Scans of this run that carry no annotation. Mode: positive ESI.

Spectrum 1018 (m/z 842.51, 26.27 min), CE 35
mz = [254.19, 255.02, 272.21, 323.03, 353.19, 368.27, 422.20, 436.05, 454.19, 472.38, 495.38, 525.28, 535.46, 553.27, 571.58, 697.36, 726.57, 780.65, 798.47, 800.46, 806.43, 807.32, 809.98, 811.53, 812.61, 823.79, 824.62, 825.41]
intensity = [6, 10, 15, 7, 7, 8, 8, 40, 15, 12, 6, 6, 22, 16, 12, 6, 7, 9, 73, 6, 12, 10, 10, 6, 17, 45, 100, 46]

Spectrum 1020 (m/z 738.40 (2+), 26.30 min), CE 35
mz = [248.24, 358.26, 359.25, 376.23, 489.33, 534.97, 543.91, 588.46, 590.68, 599.71, 608.32, 646.30, 709.38, 716.59, 720.86, 830.58, 888.39, 958.59, 970.53, 987.50, 1069.68, 1083.53, 1086.61, 1100.57, 1211.69, 1215.69, 1228.60, 1329.77]
intensity = [27, 25, 24, 51, 100, 27, 21, 55, 26, 26, 32, 30, 26, 24, 47, 81, 19, 56, 40, 58, 19, 32, 64, 72, 16, 38, 75, 19]

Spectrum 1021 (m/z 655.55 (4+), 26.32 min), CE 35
mz = [298.89, 385.28, 499.36, 585.73, 587.04, 591.76, 596.20, 597.41, 603.40, 637.70, 642.97, 707.99, 710.49, 718.92, 723.92, 740.26, 746.01, 794.15, 797.71, 866.43, 955.41, 956.03, 1004.26, 1005.25, 1012.53, 1013.29, 1026.56, 1173.55]
intensity = [39, 17, 21, 11, 12, 15, 100, 16, 21, 67, 12, 12, 20, 12, 14, 15, 11, 25, 18, 16, 19, 22, 51, 12, 38, 47, 11, 15]

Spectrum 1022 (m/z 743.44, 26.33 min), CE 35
mz = [254.07, 255.21, 272.16, 320.27, 337.05, 341.23, 355.15, 368.26, 385.27, 409.25, 426.31, 436.11, 454.20, 472.33, 571.39, 664.56, 681.48, 698.57, 699.55, 701.55, 707.44, 708.57, 713.42, 724.06, 724.90, 725.57, 726.55, 734.10]
intensity = [4, 25, 12, 17, 14, 5, 5, 6, 5, 4, 4, 15, 14, 7, 6, 5, 8, 4, 50, 4, 8, 7, 13, 4, 9, 100, 19, 6]

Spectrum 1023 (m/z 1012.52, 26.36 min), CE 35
mz = [711.52, 712.49, 729.48, 994.62, 995.49]
intensity = [3, 4, 100, 3, 6]

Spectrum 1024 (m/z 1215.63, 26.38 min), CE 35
mz = [489.26, 588.58, 593.41, 610.24, 692.16, 709.37, 710.48, 805.32, 822.32, 823.41, 840.52, 941.69, 1051.59, 1068.79, 1069.66, 1086.64, 1171.61, 1179.69, 1180.62, 1196.97, 1197.70, 1198.67]
intensity = [5, 4, 4, 6, 3, 16, 5, 6, 6, 3, 4, 5, 4, 4, 4, 6, 3, 9, 11, 10, 100, 13]

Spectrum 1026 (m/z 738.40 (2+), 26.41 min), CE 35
mz = [248.20, 358.23, 359.21, 376.22, 489.34, 535.05, 588.44, 590.85, 599.73, 608.39, 646.32, 709.30, 716.54, 720.76, 830.58, 871.57, 888.44, 958.58, 970.50, 987.51, 1069.74, 1083.50, 1086.58, 1100.61, 1211.73, 1215.69, 1228.59, 1329.68]
intensity = [31, 23, 25, 48, 100, 23, 59, 33, 30, 40, 23, 30, 32, 52, 80, 18, 17, 61, 42, 53, 21, 29, 64, 69, 18, 42, 66, 24]

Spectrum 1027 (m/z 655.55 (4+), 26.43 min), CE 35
mz = [298.64, 385.29, 499.34, 591.60, 595.70, 596.39, 597.47, 603.38, 624.62, 632.65, 637.68, 675.72, 710.51, 724.31, 734.53, 788.90, 794.14, 794.89, 797.70, 866.47, 955.40, 956.18, 1003.97, 1004.58, 1012.51, 1013.27, 1026.51, 1173.52]
intensity = [48, 23, 29, 18, 38, 100, 22, 29, 19, 20, 97, 17, 26, 32, 18, 21, 34, 23, 30, 23, 37, 41, 48, 28, 55, 54, 21, 21]

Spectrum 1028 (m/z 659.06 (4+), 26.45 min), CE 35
mz = [298.86, 385.16, 499.40, 580.45, 590.27, 595.19, 596.41, 597.42, 598.88, 599.59, 603.88, 641.42, 642.30, 649.43, 680.34, 710.44, 723.81, 729.54, 797.66, 798.67, 866.51, 935.42, 962.76, 1011.18, 1012.49, 1019.43, 1020.17, 1187.55]
intensity = [50, 20, 28, 32, 27, 33, 74, 22, 22, 37, 44, 27, 100, 18, 17, 34, 34, 18, 32, 40, 28, 16, 53, 76, 80, 34, 64, 19]

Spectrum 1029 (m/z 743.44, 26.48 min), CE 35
mz = [254.25, 255.14, 272.18, 320.13, 326.25, 337.06, 341.20, 355.15, 368.34, 385.36, 409.31, 436.14, 454.19, 472.22, 571.49, 654.54, 664.55, 681.51, 699.54, 707.41, 708.57, 713.42, 720.89, 724.63, 725.52, 726.54]
intensity = [5, 18, 13, 19, 3, 13, 4, 4, 4, 6, 3, 16, 13, 9, 6, 3, 6, 7, 52, 7, 5, 11, 3, 18, 100, 14]

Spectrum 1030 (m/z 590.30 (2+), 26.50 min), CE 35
mz = [202.20, 232.11, 265.13, 293.08, 303.20, 404.22, 422.30, 507.28, 517.33, 535.24, 571.51, 572.39, 573.11, 581.28, 628.43, 645.48, 646.38, 663.27, 758.52, 759.49, 776.35, 859.36, 870.57, 877.42, 887.55, 888.71, 930.43, 948.48]
intensity = [10, 14, 19, 35, 29, 86, 21, 5, 69, 28, 7, 15, 7, 12, 5, 77, 8, 24, 48, 6, 34, 6, 5, 18, 100, 6, 7, 15]

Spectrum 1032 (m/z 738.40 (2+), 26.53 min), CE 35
mz = [248.16, 358.24, 359.25, 376.21, 489.34, 535.04, 543.77, 588.43, 591.05, 608.34, 646.37, 709.32, 716.41, 720.76, 830.47, 888.43, 958.59, 969.84, 970.56, 987.48, 1069.58, 1083.60, 1086.69, 1100.51, 1211.61, 1215.69, 1228.62, 1329.62]
intensity = [27, 28, 26, 53, 100, 25, 17, 51, 19, 32, 20, 29, 30, 67, 81, 19, 55, 18, 31, 52, 17, 29, 64, 74, 20, 38, 69, 30]

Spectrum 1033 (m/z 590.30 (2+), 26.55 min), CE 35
mz = [202.13, 232.10, 265.14, 293.01, 303.27, 404.24, 422.15, 517.30, 535.22, 571.68, 572.51, 573.43, 581.35, 582.18, 628.45, 645.41, 646.45, 663.33, 758.49, 759.49, 776.36, 859.42, 870.62, 877.42, 887.54, 888.61, 930.53, 948.44]
intensity = [12, 12, 22, 38, 19, 81, 23, 72, 25, 12, 24, 7, 18, 5, 5, 79, 8, 22, 46, 8, 37, 6, 7, 16, 100, 8, 6, 17]

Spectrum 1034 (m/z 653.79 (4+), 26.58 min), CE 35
mz = [298.66, 385.27, 394.92, 499.39, 587.36, 595.88, 596.51, 603.52, 624.68, 628.32, 632.68, 637.02, 637.70, 646.74, 710.43, 723.97, 739.40, 787.64, 788.54, 793.89, 794.85, 866.32, 955.41, 956.07, 1004.18, 1012.43, 1013.08, 1173.48]
intensity = [50, 29, 43, 32, 28, 67, 68, 48, 38, 26, 43, 33, 100, 31, 33, 28, 28, 25, 40, 98, 28, 28, 51, 42, 87, 54, 44, 27]

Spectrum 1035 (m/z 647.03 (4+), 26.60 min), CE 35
mz = [237.19, 331.32, 394.74, 540.02, 567.98, 604.57, 618.13, 622.52, 628.48, 629.38, 637.35, 638.40, 707.39, 744.39, 745.64, 746.74, 750.41, 752.21, 752.84, 778.07, 784.12, 808.08, 814.09, 831.69, 890.61, 899.47, 900.14, 1010.23]
intensity = [10, 6, 15, 5, 7, 8, 28, 28, 24, 25, 9, 16, 6, 9, 8, 35, 10, 5, 8, 21, 100, 7, 6, 13, 15, 5, 6, 6]

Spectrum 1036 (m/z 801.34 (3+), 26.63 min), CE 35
mz = [237.09, 707.68, 763.59, 768.09, 782.93, 783.74, 789.79, 847.65, 904.20, 954.52, 955.25, 996.37, 1005.03, 1005.74, 1012.74, 1051.52, 1052.26, 1060.81, 1061.64, 1069.83, 1070.67, 1128.84, 1151.25]
intensity = [6, 7, 4, 4, 6, 11, 8, 7, 11, 10, 9, 4, 24, 25, 4, 3, 5, 30, 5, 100, 19, 5, 3]

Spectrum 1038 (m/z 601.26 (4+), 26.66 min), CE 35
mz = [237.05, 265.00, 670.54, 701.58, 707.71, 713.67, 768.08, 954.72]
intensity = [11, 4, 10, 9, 100, 87, 19, 4]

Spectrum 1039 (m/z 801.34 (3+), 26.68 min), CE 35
mz = [237.08, 265.05, 707.56, 713.54, 763.66, 781.07, 783.22, 784.14, 789.81, 847.40, 848.13, 904.24, 947.90, 954.49, 955.24, 976.54, 996.36, 1004.98, 1005.70, 1012.20, 1052.23, 1060.78, 1061.64, 1069.54, 1070.27, 1085.11, 1128.74, 1151.36]
intensity = [9, 6, 11, 6, 6, 4, 17, 8, 15, 8, 5, 19, 4, 15, 13, 4, 6, 34, 49, 11, 9, 48, 11, 80, 100, 6, 7, 6]

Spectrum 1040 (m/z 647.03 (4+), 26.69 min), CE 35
mz = [237.12, 331.27, 395.07, 604.50, 618.12, 620.24, 622.66, 628.48, 629.45, 637.58, 638.54, 707.44, 717.68, 744.39, 745.46, 746.59, 747.31, 750.23, 752.54, 778.08, 783.43, 784.19, 808.16, 813.91, 831.53, 832.30, 890.64, 899.77]
intensity = [9, 7, 21, 5, 30, 5, 28, 10, 15, 9, 16, 7, 5, 7, 5, 28, 6, 9, 13, 25, 8, 100, 7, 5, 9, 6, 16, 9]

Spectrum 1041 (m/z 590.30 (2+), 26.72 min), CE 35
mz = [202.12, 232.14, 265.21, 293.07, 303.24, 404.22, 422.12, 517.33, 533.00, 535.26, 544.00, 559.82, 568.31, 571.68, 572.55, 573.44, 580.32, 581.27, 582.02, 645.47, 663.23, 758.49, 759.40, 776.38, 877.31, 887.63, 888.71, 948.53]
intensity = [13, 14, 22, 38, 29, 87, 24, 74, 10, 26, 8, 11, 12, 18, 55, 11, 9, 37, 21, 85, 24, 46, 8, 37, 18, 100, 12, 18]

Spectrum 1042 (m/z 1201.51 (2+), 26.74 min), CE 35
mz = [879.43, 1004.99, 1005.64, 1060.72, 1069.77, 1073.53, 1093.22, 1108.54, 1109.26, 1119.87, 1128.42, 1129.16, 1137.83, 1144.11, 1144.75, 1153.32, 1156.32, 1179.86, 1183.50, 1184.14, 1436.64, 1437.69, 1564.68, 1565.76, 1676.78, 1693.80, 1694.74, 1806.89]
intensity = [33, 44, 32, 28, 38, 25, 30, 39, 37, 24, 36, 35, 82, 64, 67, 25, 23, 63, 29, 69, 59, 26, 100, 45, 24, 40, 33, 24]

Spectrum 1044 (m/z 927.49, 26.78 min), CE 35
mz = [277.22, 293.04, 342.34, 359.28, 395.10, 406.10, 440.09, 488.30, 506.11, 519.36, 524.24, 541.27, 569.18, 572.16, 616.42, 634.41, 636.75, 637.36, 651.40, 654.33, 682.28, 753.50, 764.45, 885.47, 892.54, 893.62, 909.78, 910.58]
intensity = [8, 19, 8, 38, 12, 24, 10, 8, 6, 6, 9, 15, 35, 6, 7, 17, 7, 11, 10, 11, 10, 8, 7, 6, 31, 7, 53, 100]

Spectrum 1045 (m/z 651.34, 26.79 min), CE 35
mz = [202.05, 229.08, 265.03, 293.08, 321.29, 324.24, 342.26, 359.24, 392.24, 406.13, 449.18, 477.12, 615.40, 616.44, 617.41, 632.83, 633.67, 634.47]
intensity = [5, 5, 12, 33, 3, 4, 16, 100, 3, 10, 4, 6, 10, 22, 10, 5, 22, 60]

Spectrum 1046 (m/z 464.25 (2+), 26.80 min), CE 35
mz = [136.10, 249.10, 277.04, 359.25, 488.37, 651.40]
intensity = [3, 26, 19, 4, 10, 100]

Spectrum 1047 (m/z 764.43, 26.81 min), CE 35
mz = [249.06, 277.04, 293.09, 342.22, 357.26, 358.51, 359.32, 406.13, 432.16, 455.32, 470.31, 471.33, 477.39, 488.32, 491.25, 519.26, 545.30, 562.33, 590.28, 621.32, 634.60, 651.50, 728.61, 729.47, 730.45, 745.46, 746.68, 747.53]
intensity = [20, 34, 15, 19, 70, 14, 79, 63, 6, 6, 10, 11, 14, 11, 9, 13, 8, 8, 7, 8, 6, 9, 5, 32, 12, 9, 55, 100]

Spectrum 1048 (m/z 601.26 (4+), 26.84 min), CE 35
mz = [237.09, 265.04, 636.98, 670.69, 701.73, 707.71, 713.69, 768.05, 847.48, 954.72, 1005.34]
intensity = [11, 4, 3, 13, 13, 100, 90, 21, 3, 5, 3]

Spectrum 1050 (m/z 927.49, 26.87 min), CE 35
mz = [277.05, 293.11, 359.28, 388.26, 395.11, 406.21, 440.11, 456.09, 477.21, 519.13, 524.19, 541.25, 569.38, 595.14, 616.33, 634.51, 637.26, 640.13, 651.56, 654.33, 682.28, 753.24, 764.62, 892.64, 893.53, 909.01, 909.79, 910.60]
intensity = [9, 19, 37, 7, 11, 23, 8, 6, 7, 9, 7, 17, 32, 8, 7, 15, 11, 9, 9, 13, 9, 8, 8, 27, 7, 7, 48, 100]

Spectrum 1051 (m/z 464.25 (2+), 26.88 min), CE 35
mz = [136.03, 249.21, 277.06, 359.33, 488.33, 651.40]
intensity = [3, 27, 20, 4, 11, 100]

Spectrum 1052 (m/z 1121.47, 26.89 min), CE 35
mz = [386.99, 405.06, 425.17, 494.15, 501.31, 512.30, 516.13, 534.09, 570.41, 571.46, 585.16, 588.40, 603.09, 621.14, 716.13, 717.50, 818.55, 833.33, 1030.61, 1059.60, 1060.55, 1077.44, 1085.88, 1086.61, 1091.63, 1102.99, 1103.73, 1104.59]
intensity = [4, 9, 12, 23, 4, 5, 23, 13, 7, 9, 23, 73, 21, 9, 25, 5, 12, 4, 25, 8, 4, 39, 6, 12, 12, 10, 82, 100]

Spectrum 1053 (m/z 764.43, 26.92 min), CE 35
mz = [249.15, 277.04, 293.09, 342.19, 357.25, 358.32, 359.31, 406.12, 432.12, 449.28, 455.39, 470.41, 471.33, 477.21, 488.37, 491.18, 519.18, 545.32, 562.27, 590.30, 621.32, 634.37, 651.46, 729.49, 730.54, 745.65, 746.61, 747.51]
intensity = [19, 31, 12, 17, 90, 17, 73, 55, 8, 5, 6, 14, 8, 17, 12, 9, 13, 7, 6, 6, 14, 5, 8, 28, 12, 13, 42, 100]

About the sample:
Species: Homo sapiens
Mass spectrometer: Thermo LTQ XL
Preparation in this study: Sweat pooled, frozen, lyophilized; SDS-PAGE in 2 gels (175 ug peptides or 2 ug protein), slices excised, in-gel digested, reversed-phase nanoLC-MS/MS (Easy-Spray PepMap) on LTQ XL.
Fraction: gel slice C
Treatment: exercise on treadmill
Method: gel loaded with 2ug_Protein
Material: sweat
Run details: chromatography: Reversed phase; Easy-Spray PepMap 50µm x 150µm, 100Å, 2µm
Study: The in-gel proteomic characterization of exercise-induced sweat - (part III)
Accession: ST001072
